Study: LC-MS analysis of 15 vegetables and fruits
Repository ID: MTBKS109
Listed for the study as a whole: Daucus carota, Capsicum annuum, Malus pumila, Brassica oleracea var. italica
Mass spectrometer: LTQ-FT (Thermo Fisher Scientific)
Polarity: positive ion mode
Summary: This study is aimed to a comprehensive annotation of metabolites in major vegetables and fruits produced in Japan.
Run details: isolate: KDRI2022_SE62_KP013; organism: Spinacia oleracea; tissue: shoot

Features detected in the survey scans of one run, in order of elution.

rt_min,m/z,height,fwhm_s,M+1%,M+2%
25.41,538.126,1.6e5,38,24,10
25.41,337.112,6.5e4,38,13,-
25.41,372.149,4.3e4,38,-,-
25.41,261.144,4.1e4,18,-,-
25.41,467.188,3.7e4,38,25,-
25.41,355.123,1.9e4,38,-,-
25.68,270.145,2.9e4,34,-,-
25.76,410.165,6.7e4,16,18,-
25.76,577.259,5.2e4,16,-,-
25.76,448.121,4.9e4,16,-,-
25.82,416.118,6.8e4,17,-,-
25.82,471.207,3.4e4,17,-,-
25.82,385.170,2.3e4,26,-,-
25.82,424.181,1.9e4,22,-,-
25.82,423.124,1.4e4,17,-,-
25.88,478.136,5.6e4,34,20,-
25.88,451.120,3.0e4,22,-,-
25.88,430.192,2.7e4,18,-,-
25.88,464.081,2.3e4,46,-,-
25.97,261.144,5.8e4,18,-,-
26.05,675.749,2.7e4,75,-,-
26.05,612.645,2.0e4,39,-,-
26.05,748.640,1.6e4,122,-,-
26.12,418.134,7.2e4,23,-,-
26.19,655.168,7.6e4,14,-,-
26.26,285.082,6.8e4,29,-,-
26.26,221.092,3.1e4,20,-,-
26.26,342.140,1.6e4,25,-,-
26.35,458.159,1.8e4,25,-,-
26.45,337.112,8.2e4,21,-,-
26.45,550.176,5.6e4,26,-,-
26.45,372.149,4.6e4,34,-,-
26.62,385.170,3.9e4,20,-,-
26.69,467.188,1.0e5,14,-,-
26.69,410.166,6.9e4,18,-,-
26.69,414.196,2.1e4,23,-,-
26.78,415.217,1.9e4,23,-,-
26.86,430.191,6.1e4,18,-,-
26.86,451.121,6.0e4,18,-,-
26.86,381.212,2.3e4,56,22,-
